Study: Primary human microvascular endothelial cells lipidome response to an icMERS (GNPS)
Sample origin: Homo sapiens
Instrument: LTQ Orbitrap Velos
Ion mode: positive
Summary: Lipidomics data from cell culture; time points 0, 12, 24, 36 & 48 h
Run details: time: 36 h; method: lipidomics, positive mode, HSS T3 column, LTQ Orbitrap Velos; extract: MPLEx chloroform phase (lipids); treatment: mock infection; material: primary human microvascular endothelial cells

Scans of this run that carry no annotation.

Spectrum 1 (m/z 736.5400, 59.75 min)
strong (>30%): 184.0730
medium (5-30%): 185.0765 266.2841 186.0776 283.2635 607.3882 227.1993 284.2648 292.2990
weak (<5%): 294.3155 228.2046 551.3307 495.2485 311.2870 416.8557 701.7914 290.3569 232.1878 390.3154 390.3933 428.8170 226.8916 135.0621

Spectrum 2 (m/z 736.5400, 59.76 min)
strong (>30%): 663.5439 184.0045
medium (5-30%): 283.2124 551.5811 284.2129 719.6317 595.7314 185.0807 718.4817 292.3330 227.2312 285.2725 228.2064
weak (<5%): 295.2302 186.2281 465.4053 664.6263 593.7950 255.2984 579.5626 641.1421 466.3694 693.4946 547.5504 221.0488 269.1109 702.8348 385.2748

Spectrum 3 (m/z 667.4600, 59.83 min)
strong (>30%): 498.2741 499.2774 555.3398 554.3378 497.2726
medium (5-30%): 611.4023 442.2112 553.3337 496.2669 441.2077 443.2140 495.2350
weak (<5%): 610.4017 194.1393 453.4648 329.1551 549.0079 252.1909 533.0569 363.7202 207.9728

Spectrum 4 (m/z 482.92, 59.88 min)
strong (>30%): 464.5001 465.4384
medium (5-30%): 227.0864 466.4331 426.8263 285.2847 283.2808 125.1670 356.4345 273.2703 425.6592 194.1807 111.1191 427.4835 171.0774 175.1284
weak (<5%): 345.3943 326.3027 438.2533 231.2726 423.5028 430.6507 435.2908 154.0515 251.1741 448.4015 137.1392 124.1199

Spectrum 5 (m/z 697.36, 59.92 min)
strong (>30%): 323.3309 680.2333
medium (5-30%): 340.0208 305.3258
weak (<5%): 678.7102 677.9479 209.2368 324.2489

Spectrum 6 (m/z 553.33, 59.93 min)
strong (>30%): 497.2708 553.3345
medium (5-30%): 496.2683 441.2091 440.2052
weak (<5%): 385.1429 425.7105 151.9051

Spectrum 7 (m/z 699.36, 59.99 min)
strong (>30%): 682.3029 323.3530
medium (5-30%): 324.3446 341.9644 305.3810 341.0374 680.9594 306.3134
weak (<5%): 339.9753 680.0052 691.1641 679.0714 139.1505 625.8576 568.6829

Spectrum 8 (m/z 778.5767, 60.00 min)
strong (>30%): 392.2844 387.2759
medium (5-30%): 760.5870
weak (<5%): 418.3399 637.5784 390.3114 294.3282 420.3535 510.2725 184.0671 389.3954 361.2398

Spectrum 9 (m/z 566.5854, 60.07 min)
strong (>30%): 566.5857
medium (5-30%): 310.3097 296.3304 548.5750
weak (<5%): 300.3255 296.2944 267.2674 314.3041 549.5778 268.2710 95.0848 282.3152 282.2788 324.3632 311.3142 268.2984 297.3333

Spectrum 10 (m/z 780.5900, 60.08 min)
strong (>30%): 391.3200
medium (5-30%): 388.2921 389.2961 390.2760 387.2887 363.2890 639.5704 184.0731 393.2957
weak (<5%): 417.3352 95.0851 118.1223 292.2996 392.2912 109.1008 121.1008 93.0694 394.2973 135.1167 107.0853 119.0852 133.1007 131.0854 91.0537 105.0695 418.3069 339.2880 123.1165

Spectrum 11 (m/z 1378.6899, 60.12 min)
strong (>30%): 1015.0021 1176.9600 1013.0104 814.5422
medium (5-30%): 1334.0233 1010.8695 1276.5886 1360.7925

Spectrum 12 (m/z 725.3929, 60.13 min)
strong (>30%): 669.5609 364.3268 707.7333 365.2697 668.6495 708.7081 311.3795 627.6835 706.9581
medium (5-30%): 351.3681 666.6362 601.6568 340.3654 341.3068 613.5938 312.3629 597.7980 551.7610 620.5905 522.7216 640.7615 660.7270 689.9487
weak (<5%): 716.9874 663.6975 650.7842 619.6003 605.6468

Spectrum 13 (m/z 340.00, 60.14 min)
strong (>30%): 340.0043 130.9912 276.0423
medium (5-30%): 196.9830 218.9849 230.0210
weak (<5%): 105.0240 121.0190 104.0161 91.0082 263.0115 216.9891 124.0224 309.9918 248.0119 168.9879 118.9910 107.0537 135.1168 121.0998 146.9877 287.9043 307.0920 99.1149 174.9827 265.2696 104.0483

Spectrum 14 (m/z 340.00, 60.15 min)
strong (>30%): 276.0397
medium (5-30%): 263.1225 219.0845 104.0635 322.3223 131.1398 135.1369
weak (<5%): 323.3452 197.0003 217.1254

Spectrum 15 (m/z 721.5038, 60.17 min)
strong (>30%): 184.0396
medium (5-30%): 185.1493 704.8205 703.4702 580.5847
weak (<5%): 665.5569 663.5165 306.2640 713.0734 186.1676 591.3506 282.1823 284.3431 686.7872 578.6331 662.7187 576.6001 497.3670 299.1705 177.1980 412.4521 528.6014 533.4925 705.7946 660.8137 467.5707 603.7733

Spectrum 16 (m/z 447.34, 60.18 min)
strong (>30%): 289.0807 141.1083 307.1328
medium (5-30%): 99.0907 148.9901
weak (<5%): 429.5145 431.3997

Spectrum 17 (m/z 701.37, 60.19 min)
strong (>30%): 684.1216 325.3193
medium (5-30%): 324.3323 342.0101 323.2655 645.5245 307.3469 641.6939 343.0418 340.2186
weak (<5%): 341.0915 643.7477 326.2606 584.6151 343.9239 682.4926 666.7770 681.8613 638.8654 529.5975 209.0345 611.7961 655.6844 558.3538

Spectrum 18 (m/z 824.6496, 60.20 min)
strong (>30%): 184.0684
medium (5-30%): 683.6672 454.5433 455.5284
weak (<5%): 765.6262 185.0159 682.7344 807.3705 681.6356 639.6094 186.0516 764.8344 508.5354

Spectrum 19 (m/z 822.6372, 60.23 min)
strong (>30%): 681.6068 184.0435
medium (5-30%): 763.6382
weak (<5%): 762.6156 556.3945 639.6070

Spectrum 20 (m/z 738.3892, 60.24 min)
strong (>30%): 266.2838 267.2867 311.2937
medium (5-30%): 184.0728 295.3200 294.3140 268.2905 489.9294 657.1671 670.4739 425.7946 478.5535 612.2751 111.0810 378.2527 493.3881 102.8867 106.0891 597.7650 276.2564

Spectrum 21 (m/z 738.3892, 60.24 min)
strong (>30%): 378.2707 311.3723 266.3212 695.6643 720.6630 482.3770 663.4910 267.2481
medium (5-30%): 721.5870 295.2639 665.6492 703.9203 294.2665 551.5400 664.6934 361.3486 706.6454 368.4073 702.7844 553.6798 615.6163 640.6186 227.2409 369.3766 687.6991 390.4732 693.7288 682.6608

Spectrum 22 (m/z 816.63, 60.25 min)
strong (>30%): 184.0811 631.6303
medium (5-30%): 185.0349 186.0554
weak (<5%): 432.3999 798.6795 773.6407 718.6748 630.7045 385.3172

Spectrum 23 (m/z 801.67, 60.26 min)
strong (>30%): 184.0651
medium (5-30%): 185.0157 783.7091 758.5156 186.0420 650.7695
weak (<5%): 757.5028 660.6581 801.6677 782.7719 517.4507 659.2495 509.0501

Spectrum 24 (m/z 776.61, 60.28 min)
strong (>30%): 184.0768 733.6059
medium (5-30%): 591.6030 392.3217 635.6561
weak (<5%): 758.7180 653.7075 386.2726 385.3233 390.3199 185.0403 511.4470 634.8754 734.5049 633.6979 759.7610 186.0271 493.3530 387.3463

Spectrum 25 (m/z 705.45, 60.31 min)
strong (>30%): 184.0730
medium (5-30%): 185.0774 705.4559
weak (<5%): 486.7631 161.0935 129.8407 414.3710 423.2843 179.8383 122.0973 279.0462 171.0166 112.8810 101.9514 271.8334

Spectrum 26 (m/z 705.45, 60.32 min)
strong (>30%): 687.7235 184.0831
medium (5-30%): 686.7797 564.6241 688.7164 393.4047 669.8439 392.2071 647.7158 649.5284 659.7114 668.9382 645.7889 573.5981 631.4460 617.8668 627.8577 563.6630 660.7258 592.8436 677.6798 185.1956 533.7471 495.0870 678.7442 675.8650 423.4869 255.3176

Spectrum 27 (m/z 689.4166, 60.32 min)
strong (>30%): 633.4255 671.6873
medium (5-30%): 577.4769 672.7029 632.4457 670.8340 653.6697
weak (<5%): 629.6716 631.6719 634.0751 265.1866 496.4640 643.6635 531.6344 588.5184 601.7117 469.4115 657.5048 251.1492 545.4213 615.6482 433.4411 576.6395 528.3690 184.1313 563.2922 559.4025 527.4377

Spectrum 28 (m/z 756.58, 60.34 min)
strong (>30%): 392.3232 393.3262 391.3201
medium (5-30%): 364.2885 615.5698 365.2686 184.0730 363.2887 366.2664
weak (<5%): 95.0851 267.2870 266.2834 109.1009 121.1008 107.0852 96.0886 135.1164 738.5734 394.2977 268.2889 93.0694 123.1164 360.3274 97.1007 149.1317 439.3033 105.0694 159.1169

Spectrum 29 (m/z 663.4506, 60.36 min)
strong (>30%): 495.2642 551.3272
medium (5-30%): 607.3896 439.2019
weak (<5%): 663.4521

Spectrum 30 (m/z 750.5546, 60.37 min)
strong (>30%): 390.3430 663.6476 364.2354 184.1347 361.3597 732.7554
medium (5-30%): 609.6112 733.8711 186.1883 565.8361 662.6055 608.7690 687.8446 387.4047 703.7939 626.8937 565.2065 337.4070 396.7691 562.0979 517.6851
weak (<5%): 340.0077 731.7463 510.5220 448.4326 392.4119 617.5084 655.0880

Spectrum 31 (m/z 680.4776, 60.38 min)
strong (>30%): 311.3182 663.6327 662.6984
medium (5-30%): 645.9598 537.2465 624.3989
weak (<5%): 644.6014 339.9475 607.7253 622.1123 427.7805 648.9512 599.6101 653.6929 490.5962 348.3994 466.4366 593.0107 647.2247 652.8296 620.6871 503.5753 606.5028 500.3396 170.1562 311.9473 291.1663 661.0460

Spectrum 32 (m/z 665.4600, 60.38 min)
strong (>30%): 497.2714 496.2684
medium (5-30%): 440.2057 441.2085 553.3345 495.2622 439.2018 552.3322 384.1443
weak (<5%): 609.3993 383.1251 352.3923 465.1438 516.5580 507.8954 179.8884 605.7272 360.7318 529.2548

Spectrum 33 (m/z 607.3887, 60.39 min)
strong (>30%): 495.2650 439.2025
medium (5-30%): 551.3282
weak (<5%): 383.1401 607.3909

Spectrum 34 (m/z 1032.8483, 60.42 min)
strong (>30%): 370.4041 309.2780 337.3092
medium (5-30%): 281.2470 800.2198 187.9079 707.1627 725.1774 578.7270 1022.5947 310.1417 272.2077 899.3513 580.6908 709.5506 655.6069 467.3408 406.1987

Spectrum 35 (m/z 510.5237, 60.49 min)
strong (>30%): 493.5247 492.5662
weak (<5%): 283.2991 311.3750 454.4131 297.1181 227.2381 269.2693 397.4604 409.3809 367.3603 340.3555 255.2519 423.5127

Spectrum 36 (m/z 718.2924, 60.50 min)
strong (>30%): 577.5472 184.0564
medium (5-30%): 700.6878 699.6693 610.6661 701.5289 379.3299
weak (<5%): 392.4647 393.3666 378.2852 478.4724 380.3670 662.5326 672.7765 509.7697 575.3773 661.6002 364.3161 468.1263 630.2722 657.7230 683.5937 673.7008 469.0355 405.3560 658.7203 682.7836 406.4633

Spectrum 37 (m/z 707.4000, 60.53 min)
strong (>30%): 690.3294 322.0414 351.3940
medium (5-30%): 184.0659 333.3703 689.0265 350.7477
weak (<5%): 651.6050 688.1693 185.0609 421.4686 237.2573

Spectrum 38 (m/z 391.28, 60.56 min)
strong (>30%): 149.0267 279.1265 113.1012
medium (5-30%): 167.0130 261.0251 292.2419 293.3263 299.2700 373.3940 317.3135 95.1077 121.1330
weak (<5%): 205.2369 135.1125 177.1468 163.2133 294.3434 123.1338 119.1595 187.1570 131.0887 201.1433 147.0981 219.1835 105.0935 145.1140 233.2603 159.1666

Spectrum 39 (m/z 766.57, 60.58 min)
strong (>30%): 406.3541
medium (5-30%): 361.2997 748.6820 378.3175 625.6479
weak (<5%): 392.3380 184.1469 389.3105 581.6207 407.1575 668.6893 749.7405 484.2602

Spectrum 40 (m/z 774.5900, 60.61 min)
strong (>30%): 633.6077 184.0401
medium (5-30%): 632.6542 631.6094 756.6757
weak (<5%): 185.0202 731.4608 687.4597 755.7291 390.2592 589.5335

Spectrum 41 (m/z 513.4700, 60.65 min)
strong (>30%): 201.1263
medium (5-30%): 173.1057 496.5111 495.5366 219.1339 243.1776 202.1408
weak (<5%): 145.0688 457.5108 478.4352 494.6933

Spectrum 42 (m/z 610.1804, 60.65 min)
strong (>30%): 355.0694 221.0840
medium (5-30%): 285.0091 281.0506 400.9841 149.0446 299.0611 266.9986 239.0944 415.0360 281.2471 282.2505 310.2820 309.2780 418.9944
weak (<5%): 147.0655 344.9760 497.2707 338.3134 326.9655 337.3088 498.2723 225.0429 489.0529 296.3300 167.0553 253.2161 496.2663

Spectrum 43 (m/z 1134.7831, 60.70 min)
strong (>30%): 1116.9044 630.6895
medium (5-30%): 972.8223 954.8389 648.7026 309.2975 792.7672 810.7664 1104.7528
weak (<5%): 612.7411 567.5969 971.4685 566.7276 262.3261 310.2621 687.6230 600.7001

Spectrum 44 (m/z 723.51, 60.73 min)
strong (>30%): 184.0730 373.0419 371.0456 340.0041 372.0488 185.0766
medium (5-30%): 186.0771 667.4836 349.3453 608.3977 552.3330 95.0851 622.4110 664.4549 331.3351 566.3495
weak (<5%): 109.1012 123.1165 611.4120 97.1004 340.3149 496.2606 409.0699 111.1162 307.6767 125.0004 659.2487 98.1348

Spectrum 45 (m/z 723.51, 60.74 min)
strong (>30%): 706.3492
medium (5-30%): 373.0484 371.0468 664.5334 372.0563 667.5395 678.6044 184.0676 340.0571 705.0002 622.5394 608.2955
weak (<5%): 663.6122 599.7094 580.4601 665.5966 636.4905 185.1454 594.3275 576.6544 552.2822 451.4065 566.2584 510.1650 660.6674 650.5042 688.7073 186.1820

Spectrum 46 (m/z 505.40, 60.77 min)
strong (>30%): 487.5323
medium (5-30%): 421.4542 488.4464 309.3781 109.1169 179.1363 407.4834 435.5168 447.4464 207.1601
weak (<5%): 277.3127 379.4500 337.3713 267.2292 305.3720 351.3808 235.2023 431.4956 459.4770 239.2786 445.5239 113.0956 403.4251 249.2336 319.3834 417.4955 389.4811 429.3967

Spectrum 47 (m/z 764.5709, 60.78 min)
strong (>30%): 184.0729 102.1273
medium (5-30%): 185.0764 186.0773
weak (<5%): 295.3179 292.2995 124.9992 579.5349 293.3031 294.3155 104.1059

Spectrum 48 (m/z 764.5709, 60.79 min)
strong (>30%): 579.5221 184.0462
medium (5-30%): 185.0818 721.5975
weak (<5%): 186.0560 365.4218 746.6945 378.3698 623.5178 747.7094 663.6035 508.5007 745.8754 577.6258 639.6535 701.7461 666.6545 729.7361 482.4008 602.6730 580.5740 640.6025 704.6998 404.4760 664.9581 536.5165 292.3182 706.6208

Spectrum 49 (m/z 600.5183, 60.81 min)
strong (>30%): 383.3213 439.4028
medium (5-30%): 411.3736
weak (<5%): 582.6356 440.0102 583.5624 383.9818 355.2662

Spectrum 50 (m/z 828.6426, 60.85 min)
strong (>30%): 184.0252 309.2883
medium (5-30%): 643.5764 785.5896 666.7141
weak (<5%): 810.7778 811.6948 185.0472 687.7415 564.3608 809.9291 185.9594 353.3036 741.4460

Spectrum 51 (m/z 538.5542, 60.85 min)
strong (>30%): 239.2368 267.2679
medium (5-30%): 538.5522 323.3305 520.5440
weak (<5%): 183.1742 300.3260 272.2946 95.0852 109.1010 211.2054 295.2993 284.2943 123.1167 97.1009 130.0862
